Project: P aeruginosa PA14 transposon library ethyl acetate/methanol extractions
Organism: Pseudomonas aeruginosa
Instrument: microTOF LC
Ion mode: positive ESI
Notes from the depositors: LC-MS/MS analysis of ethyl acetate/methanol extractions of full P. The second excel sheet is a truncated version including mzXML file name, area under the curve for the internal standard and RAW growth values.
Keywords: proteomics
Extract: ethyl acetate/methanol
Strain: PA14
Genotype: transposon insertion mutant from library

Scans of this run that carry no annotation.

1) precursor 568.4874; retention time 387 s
VS 60-100%: 368.354
S 25-60%: 294.066,311.299
M 5-25%: 93.070,125.098,230.025,247.237,265.251,270.234,296.075,309.136,312.304,345.954,369.353,394.364,512.217,564.283
W 0-5%: 95.081,102.096,123.129,154.141,155.148,177.171,195.167,223.243,266.257,282.171,284.270,308.206,315.149,328.323,355.322,371.395,525.399

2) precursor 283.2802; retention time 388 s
VS 60-100%: 186.058,226.101
S 25-60%: 83.053,95.083,97.070,117.073,121.093,146.060,149.118,158.155,172.084,174.054,175.073,180.084,183.073,188.074,191.190,196.184,197.114,200.068,202.093,221.114,228.106
M 5-25%: 79.055,135.089,163.107,171.065,184.083,215.043,227.101,238.148,239.113

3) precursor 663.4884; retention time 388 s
VS 60-100%: 495.263
S 25-60%: 383.141,439.203,496.271,551.329,607.384
M 5-25%: 327.079,384.143,440.213,552.332,608.400
W 0-5%: 363.160,553.352

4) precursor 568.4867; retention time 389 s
VS 60-100%: 294.064,368.354
S 25-60%: 265.251,284.298
M 5-25%: 79.057,84.087,95.085,123.120,129.112,135.126,139.149,150.148,154.141,167.145,169.153,177.171,181.163,185.157,199.168,247.246,249.252,257.238,266.059,266.267,267.266,282.193,285.301,295.063,311.299,312.293,319.258,361.295,369.354,370.364,394.360,449.292

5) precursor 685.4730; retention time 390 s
VS 60-100%: 496.258
S 25-60%: 160.028,167.994,209.988,271.156,284.295,310.268,320.158,321.162,327.233,344.141,369.187,384.135,403.313,418.259,488.817,547.481,554.348,568.468,608.418,628.688,671.653,683.171
M 5-25%: 495.242,552.321,682.127

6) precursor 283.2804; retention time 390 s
VS 60-100%: 226.100
M 5-25%: 79.057,91.058,92.046,102.096,105.068,106.082,107.052,120.058,121.073,133.074,144.140,145.144,149.139,154.062,155.076,156.078,167.144,168.093,174.053,175.083,183.070,185.087,186.052,188.074,195.114,196.121,198.093,201.079,221.123,223.117,227.103,240.129,252.120,253.242,266.128

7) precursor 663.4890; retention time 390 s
VS 60-100%: 495.267
S 25-60%: 383.141,439.206,496.269,551.326
M 5-25%: 327.081,381.293,384.145,440.209,552.332,607.394,608.388,661.474
W 0-5%: 497.270

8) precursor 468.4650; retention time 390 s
VS 60-100%: 311.294,368.352
S 25-60%: 102.090,328.319,369.360
M 5-25%: 84.081,116.054,119.053,123.121,149.134,186.103,261.149,265.248,298.217,299.076,312.299,313.306,314.096,317.109,326.300,389.457,447.334,451.374

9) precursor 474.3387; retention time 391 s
VS 60-100%: 362.189
S 25-60%: 250.063,306.130
M 5-25%: 147.117,174.028,251.066,313.176,314.198,333.256,362.749,363.195,418.252,456.357
W 0-5%: 117.059,307.138,308.306,472.358

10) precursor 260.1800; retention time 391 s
VS 60-100%: 175.063
M 5-25%: 130.062,146.067,147.070,162.058,176.061,186.054,188.074,190.089,200.113,258.144

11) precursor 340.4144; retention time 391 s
VS 60-100%: 63.996,86.975,227.192,272.175,320.260
S 25-60%: 284.284,297.249

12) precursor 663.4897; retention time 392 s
VS 60-100%: 439.204,495.267
S 25-60%: 383.141,496.268,551.326
M 5-25%: 307.109,327.081,384.146,440.206,497.267,552.332,553.341,607.387,608.400
W 0-5%: 289.013,363.162,441.197

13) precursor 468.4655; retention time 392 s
VS 60-100%: 368.350
S 25-60%: 311.294,328.322,369.358
M 5-25%: 102.093,172.125,207.143,233.167,267.266,312.310,314.103,315.124,340.321,412.372,425.262,427.262
W 0-5%: 184.100,300.201,330.330,370.353,466.378

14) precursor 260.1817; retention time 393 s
VS 60-100%: 175.063
S 25-60%: 158.059,176.066,186.072
M 5-25%: 104.050,147.070,148.069,172.075,188.073,215.089,242.158,258.149

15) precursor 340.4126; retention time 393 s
VS 60-100%: 95.085,99.085,109.103,119.081,169.111,186.056,214.099,278.191,296.305
S 25-60%: 240.109,269.270,298.228

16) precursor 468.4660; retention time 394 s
VS 60-100%: 368.356
S 25-60%: 311.295
M 5-25%: 84.081,97.972,149.134,184.172,265.259,312.299,336.102,369.353,429.308
W 0-5%: 102.103,109.110,298.096,313.303,328.330,329.324,394.378,427.434

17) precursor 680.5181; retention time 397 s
VS 60-100%: 495.266,551.329
S 25-60%: 439.202,552.343,607.399,608.386,663.456
M 5-25%: 147.009,161.135,171.140,273.134,305.204,383.132,384.142,440.216,495.705,496.270,497.272,544.207,553.332,628.643,664.461,665.443,668.339

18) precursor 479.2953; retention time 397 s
VS 60-100%: 122.105,274.072,332.257,432.312,439.319,459.360,476.330
S 25-60%: 323.177

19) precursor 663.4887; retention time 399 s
VS 60-100%: 439.206,495.266,551.331
S 25-60%: 383.140,496.269,552.330,607.392
M 5-25%: 307.108,327.085,384.143,440.208,497.278,553.337,608.395
W 0-5%: 609.403

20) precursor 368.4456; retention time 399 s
VS 60-100%: 159.111,199.150,324.342,366.145
S 25-60%: 81.076,366.291

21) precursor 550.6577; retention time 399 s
VS 60-100%: 114.127,256.213,265.104,286.190,379.212,511.323
S 25-60%: 321.129,546.365,548.592

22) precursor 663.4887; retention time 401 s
VS 60-100%: 495.268,551.330
S 25-60%: 383.141,439.201,607.394
M 5-25%: 327.080,384.144,440.209,496.270,552.333,553.333,608.396
W 0-5%: 497.273,609.396

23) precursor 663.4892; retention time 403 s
VS 60-100%: 439.203,495.265,551.328
S 25-60%: 383.140,496.270,607.386
M 5-25%: 327.076,384.146,440.206,497.271,552.328,608.395
W 0-5%: 363.167,553.335

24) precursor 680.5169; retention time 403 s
VS 60-100%: 495.262,551.328,607.387
S 25-60%: 439.209,440.207,496.274,552.329,608.393,663.452
M 5-25%: 211.190,244.166,251.036,288.199,327.084,347.781,363.161,383.147,425.316,441.200,553.104,553.327,582.490,609.395,643.139,664.451

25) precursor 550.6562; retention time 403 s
VS 60-100%: 161.135,298.352,369.298,390.741,538.274
S 25-60%: 214.118,311.291,314.255,439.190,508.329,548.512

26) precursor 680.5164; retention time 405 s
VS 60-100%: 439.207,495.266,551.326,607.390
S 25-60%: 383.139,440.205,496.271,552.341,608.393,663.453
M 5-25%: 297.294,307.113,308.117,327.078,363.163,384.165,441.177,489.087,495.474,495.905,497.264,553.352,554.335,559.434,609.376,610.407,622.744,664.443
W 0-5%: 665.471

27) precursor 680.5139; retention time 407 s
VS 60-100%: 495.261,551.327
S 25-60%: 439.202,552.333,607.390,608.409,663.455
M 5-25%: 147.121,162.132,251.044,307.111,339.300,383.143,384.143,440.211,496.275,497.276,537.403,563.329,664.462,665.499
W 0-5%: 154.078,327.084,553.324,608.054,609.412

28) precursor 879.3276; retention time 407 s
VS 60-100%: 471.105
S 25-60%: 217.107,473.104
M 5-25%: 116.055,172.120,218.109,286.035,472.107
W 0-5%: 69.048,199.078,217.045,263.932

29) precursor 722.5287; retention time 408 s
VS 60-100%: 685.433
M 5-25%: 439.196,495.266,496.258,551.329,607.389,686.433
W 0-5%: 608.400,663.462

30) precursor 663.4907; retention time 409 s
VS 60-100%: 439.206,495.268,551.330
S 25-60%: 383.144,496.271,607.394
M 5-25%: 327.080,384.145,440.208,552.336,608.400
W 0-5%: 553.339
